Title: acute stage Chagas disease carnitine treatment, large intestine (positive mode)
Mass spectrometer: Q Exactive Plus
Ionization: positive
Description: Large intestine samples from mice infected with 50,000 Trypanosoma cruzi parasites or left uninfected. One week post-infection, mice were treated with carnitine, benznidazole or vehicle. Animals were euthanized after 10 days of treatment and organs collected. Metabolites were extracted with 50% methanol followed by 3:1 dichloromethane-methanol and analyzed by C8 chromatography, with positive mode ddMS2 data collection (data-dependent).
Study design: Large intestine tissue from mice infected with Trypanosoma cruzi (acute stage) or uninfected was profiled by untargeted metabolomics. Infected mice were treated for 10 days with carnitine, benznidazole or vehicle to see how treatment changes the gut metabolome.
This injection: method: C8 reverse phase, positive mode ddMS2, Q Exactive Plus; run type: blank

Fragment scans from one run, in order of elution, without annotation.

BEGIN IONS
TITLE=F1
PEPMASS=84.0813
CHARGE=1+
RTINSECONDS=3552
55.0549 20
56.0501 200
57.0535 6
67.0547 16
84.0811 999
END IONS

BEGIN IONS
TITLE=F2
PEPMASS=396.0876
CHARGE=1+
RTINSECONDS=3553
62.9823 160
104.0081 134
104.9925 429
132.9870 106
144.0392 76
154.9691 37
172.0340 72
216.0237 422
336.0656 999
396.0869 607
END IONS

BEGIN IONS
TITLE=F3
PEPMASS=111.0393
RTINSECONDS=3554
56.9654 67
60.0450 35
70.0657 16
77.9992 54
78.9994 157
79.0182 32
83.0608 27
87.0044 73
88.0045 999
97.0097 220
END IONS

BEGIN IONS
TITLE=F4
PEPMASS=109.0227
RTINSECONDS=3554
67.0547 46
70.9422 40
77.0015 554
82.0654 86
86.0067 999
88.9526 32
89.0082 44
95.0119 53
98.0137 71
109.0223 62
END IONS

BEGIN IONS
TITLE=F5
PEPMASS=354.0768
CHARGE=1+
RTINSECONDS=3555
62.9823 166
72.0812 96
104.0085 91
104.9926 219
132.9871 862
216.0239 152
226.0678 114
244.0786 380
336.0655 239
354.0762 999
END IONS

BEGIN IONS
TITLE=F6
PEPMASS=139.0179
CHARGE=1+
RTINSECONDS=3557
54.9504 24
56.9428 26
56.9654 999
66.9758 23
97.9915 107
113.9636 45
116.0021 36
121.0398 43
121.0754 33
124.9150 25
END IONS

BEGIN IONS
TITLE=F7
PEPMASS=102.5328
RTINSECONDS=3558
56.9654 999
58.0659 28
59.0609 38
60.0448 25
61.0078 77
70.0131 267
74.0606 20
74.0969 29
79.0183 403
88.0230 25
END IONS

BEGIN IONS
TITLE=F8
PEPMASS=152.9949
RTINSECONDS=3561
56.9655 99
70.9423 720
79.0547 47
83.0495 123
88.9527 186
89.0023 71
111.9684 999
112.0179 43
129.9788 143
152.9945 118
END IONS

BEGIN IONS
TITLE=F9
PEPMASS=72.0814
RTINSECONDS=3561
53.0393 13
55.0185 13
55.0549 355
56.0502 29
57.0579 117
70.0657 16
72.0813 999
END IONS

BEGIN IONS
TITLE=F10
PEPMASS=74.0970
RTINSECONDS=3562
56.0501 509
57.0341 209
57.0454 38
57.0704 7
70.0656 11
74.0969 999
END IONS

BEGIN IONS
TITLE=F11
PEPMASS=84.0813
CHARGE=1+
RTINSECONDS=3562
55.0549 18
56.0501 220
57.0534 6
67.0548 19
84.0811 999
END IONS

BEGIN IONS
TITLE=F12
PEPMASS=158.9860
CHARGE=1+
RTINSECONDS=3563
58.9611 392
76.9334 541
90.9769 319
94.9437 128
97.9916 526
116.0019 350
117.9595 999
135.9702 116
136.0079 106
158.9856 124
END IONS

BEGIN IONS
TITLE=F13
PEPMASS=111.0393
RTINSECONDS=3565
56.9654 52
60.0450 39
77.9991 32
78.9994 139
79.0182 36
83.0607 33
87.0043 77
88.0046 999
97.0098 232
98.9616 21
END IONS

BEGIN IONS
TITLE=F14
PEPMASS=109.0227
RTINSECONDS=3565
67.0548 46
70.9423 27
74.9980 30
77.0015 507
82.0655 68
86.0067 999
89.0080 37
95.0118 42
98.0135 47
109.0227 65
END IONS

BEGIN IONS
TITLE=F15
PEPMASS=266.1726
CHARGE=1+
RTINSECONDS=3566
55.0548 29
56.9654 173
64.9780 28
98.9756 42
134.0324 43
155.9734 34
203.0229 39
243.0528 47
243.0901 37
266.1724 999
END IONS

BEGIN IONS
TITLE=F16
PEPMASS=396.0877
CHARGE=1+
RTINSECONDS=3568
62.9824 132
71.0964 33
104.0086 118
104.9924 360
132.9872 138
144.0395 104
172.0344 89
216.0238 323
336.0656 999
396.0867 539
END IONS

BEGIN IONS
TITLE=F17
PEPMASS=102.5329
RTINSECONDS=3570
56.9654 999
58.0659 18
59.0610 79
60.0814 22
61.0078 45
70.0131 343
74.0968 34
79.0183 433
88.0235 34
END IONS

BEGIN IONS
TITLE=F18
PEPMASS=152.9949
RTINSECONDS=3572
56.9654 104
70.9423 732
83.0495 118
88.9527 202
89.0023 69
93.0702 44
111.9684 999
112.0178 47
129.9788 154
152.9948 137
END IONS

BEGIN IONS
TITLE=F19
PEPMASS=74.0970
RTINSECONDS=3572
56.0501 478
57.0341 188
57.0453 32
57.0705 7
70.0656 13
74.0969 999
END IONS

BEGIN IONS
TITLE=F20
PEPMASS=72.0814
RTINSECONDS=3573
53.0392 14
55.0186 12
55.0549 365
56.0501 22
57.0579 102
70.0656 13
72.0813 999
END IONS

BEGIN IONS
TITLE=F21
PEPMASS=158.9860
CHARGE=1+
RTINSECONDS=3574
58.9611 277
76.9334 535
90.9769 267
94.9438 137
97.9916 436
116.0019 294
117.9595 999
134.0125 104
135.9701 141
158.9857 132
END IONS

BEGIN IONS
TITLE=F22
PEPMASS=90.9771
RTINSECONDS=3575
65.0392 107
73.0846 999
END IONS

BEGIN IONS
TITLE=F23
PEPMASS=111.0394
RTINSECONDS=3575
56.9654 90
60.0450 50
69.9826 30
77.9992 35
78.9994 173
79.0184 49
83.0608 25
87.0043 86
88.0045 999
97.0098 205
END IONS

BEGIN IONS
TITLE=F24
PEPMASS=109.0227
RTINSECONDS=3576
67.0547 46
74.9979 40
77.0015 510
82.0655 74
86.0067 999
87.0043 34
89.0085 34
95.0119 47
98.0135 56
109.0225 70
END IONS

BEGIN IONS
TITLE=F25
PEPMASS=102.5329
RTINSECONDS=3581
53.9370 18
56.9655 999
59.0609 78
61.0077 75
70.0131 339
72.0813 20
74.0969 36
79.0184 409
87.0184 19
88.0234 28
END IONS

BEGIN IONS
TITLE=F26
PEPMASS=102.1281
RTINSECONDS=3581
56.9654 999
58.0656 17
61.0079 87
70.0131 440
72.0813 11
79.0183 424
88.0232 48
102.1280 155
END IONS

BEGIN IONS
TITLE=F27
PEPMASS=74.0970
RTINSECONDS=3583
56.0502 511
57.0342 201
57.0454 36
57.0705 9
70.0656 9
74.0969 999
END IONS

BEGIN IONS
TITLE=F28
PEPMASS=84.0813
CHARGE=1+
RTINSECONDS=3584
55.0549 17
56.0501 214
67.0548 17
82.0657 6
84.0811 999
END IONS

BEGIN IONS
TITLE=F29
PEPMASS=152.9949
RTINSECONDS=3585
56.9654 80
70.9423 696
83.0495 109
88.9527 188
89.0022 74
93.0702 41
111.9684 999
112.0179 43
129.9787 128
152.9946 120
END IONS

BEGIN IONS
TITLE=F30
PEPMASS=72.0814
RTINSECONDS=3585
53.0393 17
55.0186 14
55.0549 395
56.0502 28
57.0580 117
70.0657 19
72.0813 999
END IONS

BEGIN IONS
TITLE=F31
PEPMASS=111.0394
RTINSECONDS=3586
56.9655 64
60.0449 29
77.9992 38
78.9993 180
79.0182 53
83.0607 28
87.0045 62
88.0046 999
97.0097 213
99.0131 27
END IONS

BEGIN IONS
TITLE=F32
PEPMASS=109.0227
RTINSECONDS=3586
56.9654 31
67.0548 43
70.9422 36
77.0015 530
82.0655 71
86.0067 999
88.9526 32
89.0084 41
98.0136 55
109.0225 102
END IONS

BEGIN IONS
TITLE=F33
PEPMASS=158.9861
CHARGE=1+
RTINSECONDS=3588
58.9611 285
76.9334 500
90.9770 215
94.9437 136
97.9916 365
116.0020 289
117.9596 999
135.9701 106
136.0081 116
158.9861 132
END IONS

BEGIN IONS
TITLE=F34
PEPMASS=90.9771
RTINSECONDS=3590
65.0390 94
71.0690 66
73.0846 999
END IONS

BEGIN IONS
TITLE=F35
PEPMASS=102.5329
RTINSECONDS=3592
56.9655 999
58.0657 18
59.0610 69
60.0813 19
61.0080 72
63.9103 21
70.0130 327
74.0968 25
79.0183 311
88.0238 32
END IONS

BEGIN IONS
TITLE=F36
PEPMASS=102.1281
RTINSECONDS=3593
56.9654 999
58.0657 12
60.0813 12
61.0078 57
70.0131 389
72.0813 10
74.0968 17
79.0183 473
88.0235 61
102.1280 145
END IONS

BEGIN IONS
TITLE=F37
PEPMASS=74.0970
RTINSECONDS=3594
56.0502 500
57.0342 190
57.0454 37
57.0705 7
70.0657 10
74.0969 999
END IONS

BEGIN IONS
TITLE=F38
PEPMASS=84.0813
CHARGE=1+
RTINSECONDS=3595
55.0549 15
56.0501 207
57.0534 6
67.0548 19
82.0655 7
84.0811 999
END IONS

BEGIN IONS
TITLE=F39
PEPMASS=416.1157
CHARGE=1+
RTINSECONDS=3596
64.9779 77
89.0604 85
207.9896 110
222.0046 89
249.9991 501
294.0941 115
338.0841 589
356.0935 193
398.1044 910
416.1154 999
END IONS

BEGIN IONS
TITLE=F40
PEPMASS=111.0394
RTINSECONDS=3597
56.9655 62
60.0448 25
70.0397 41
77.9992 39
78.9993 139
79.0183 50
83.0607 25
87.0043 87
88.0046 999
97.0098 241
END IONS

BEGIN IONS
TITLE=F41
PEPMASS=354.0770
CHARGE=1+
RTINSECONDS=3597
62.9823 153
72.0812 82
104.0084 92
104.9924 206
132.9871 877
146.0183 88
216.0240 120
244.0784 382
336.0652 187
354.0762 999
END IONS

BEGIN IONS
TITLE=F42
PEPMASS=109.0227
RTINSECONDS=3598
67.0548 47
70.9422 35
74.9981 35
77.0015 536
82.0655 70
86.0067 999
89.0082 31
95.0117 39
98.0135 55
109.0225 71
END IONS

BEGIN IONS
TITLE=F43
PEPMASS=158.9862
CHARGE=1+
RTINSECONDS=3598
58.9611 300
76.9334 564
90.9769 233
94.9437 131
97.9916 403
116.0019 267
117.9596 999
134.0125 104
135.9701 130
158.9859 115
END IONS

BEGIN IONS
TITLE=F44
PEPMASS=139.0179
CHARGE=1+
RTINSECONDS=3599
56.9428 62
56.9655 999
97.9916 128
116.0020 30
121.0397 49
121.0758 32
END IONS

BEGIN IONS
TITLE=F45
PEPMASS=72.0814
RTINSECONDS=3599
53.0393 21
55.0185 15
55.0549 366
56.0502 22
57.0580 110
70.0657 17
72.0813 999
END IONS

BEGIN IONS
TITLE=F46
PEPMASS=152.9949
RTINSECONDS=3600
56.9655 81
70.9423 713
79.0546 35
83.0495 91
88.9527 181
89.0023 78
111.9684 999
112.0180 43
129.9788 141
152.9946 123
END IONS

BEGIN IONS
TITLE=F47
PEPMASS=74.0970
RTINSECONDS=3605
56.0502 465
57.0342 182
57.0454 37
57.0705 7
70.0657 9
74.0969 999
END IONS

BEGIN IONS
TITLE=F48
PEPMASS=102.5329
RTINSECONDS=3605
56.9654 999
59.0609 90
60.0452 23
61.0079 71
70.0131 369
70.9648 39
72.0808 23
74.0968 31
79.0183 329
88.0233 24
END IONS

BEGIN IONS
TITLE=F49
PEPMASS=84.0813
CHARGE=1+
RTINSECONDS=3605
55.0549 18
56.0502 206
57.0533 6
67.0548 15
84.0812 999
END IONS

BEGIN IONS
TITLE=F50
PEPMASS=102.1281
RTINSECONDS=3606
56.9654 999
58.0657 12
60.0449 16
61.0079 88
70.0130 393
74.0969 14
79.0183 477
84.0810 14
88.0234 71
102.1280 144
END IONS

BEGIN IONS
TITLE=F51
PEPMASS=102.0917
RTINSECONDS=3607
56.9654 999
60.0450 20
60.0814 19
61.0080 74
70.0131 399
74.0970 19
79.0183 492
84.0811 14
88.0234 98
102.0917 79
END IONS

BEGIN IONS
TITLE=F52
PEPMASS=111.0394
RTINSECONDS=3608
56.9654 71
60.0450 36
77.9993 47
78.9994 150
79.0183 45
83.0607 26
87.0044 103
88.0045 999
97.0098 253
99.0136 28
END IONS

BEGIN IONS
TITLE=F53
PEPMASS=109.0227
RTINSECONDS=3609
67.0548 34
70.9423 34
74.9979 31
77.0015 564
82.0656 72
86.0067 999
88.9529 35
95.0119 38
98.0136 50
109.0225 63
END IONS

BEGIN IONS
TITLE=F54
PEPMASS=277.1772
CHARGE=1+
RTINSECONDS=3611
55.0548 58
56.9654 210
57.0705 100
64.9779 186
71.0860 79
83.9539 45
140.9585 189
213.0789 60
259.1145 260
277.1768 999
END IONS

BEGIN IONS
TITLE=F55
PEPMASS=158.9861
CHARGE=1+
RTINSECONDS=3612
58.9611 257
76.9334 525
90.9769 211
94.9437 139
97.9916 349
116.0019 284
117.9595 999
134.0124 100
135.9700 114
158.9858 118
END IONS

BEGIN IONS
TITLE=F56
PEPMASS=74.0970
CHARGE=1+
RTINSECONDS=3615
56.0502 495
57.0342 194
57.0454 33
57.0706 7
70.0656 9
74.0969 999
END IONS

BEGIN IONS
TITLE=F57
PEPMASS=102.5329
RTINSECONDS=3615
56.9655 999
59.0609 23
60.0451 32
60.0815 27
61.0079 37
67.9195 17
70.0131 327
79.0184 369
87.1081 20
88.0235 40
END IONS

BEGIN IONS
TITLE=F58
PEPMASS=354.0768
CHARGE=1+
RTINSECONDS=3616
62.9823 133
104.0085 81
104.9925 195
132.9871 867
146.0188 125
216.0234 154
226.0683 96
244.0784 351
336.0646 253
354.0765 999
END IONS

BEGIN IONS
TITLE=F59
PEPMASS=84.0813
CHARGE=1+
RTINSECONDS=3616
55.0549 17
56.0502 195
67.0548 16
84.0812 999
END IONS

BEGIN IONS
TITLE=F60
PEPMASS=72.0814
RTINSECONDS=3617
53.0393 14
55.0185 12
55.0549 359
56.0502 25
57.0580 112
70.0657 20
72.0813 999
END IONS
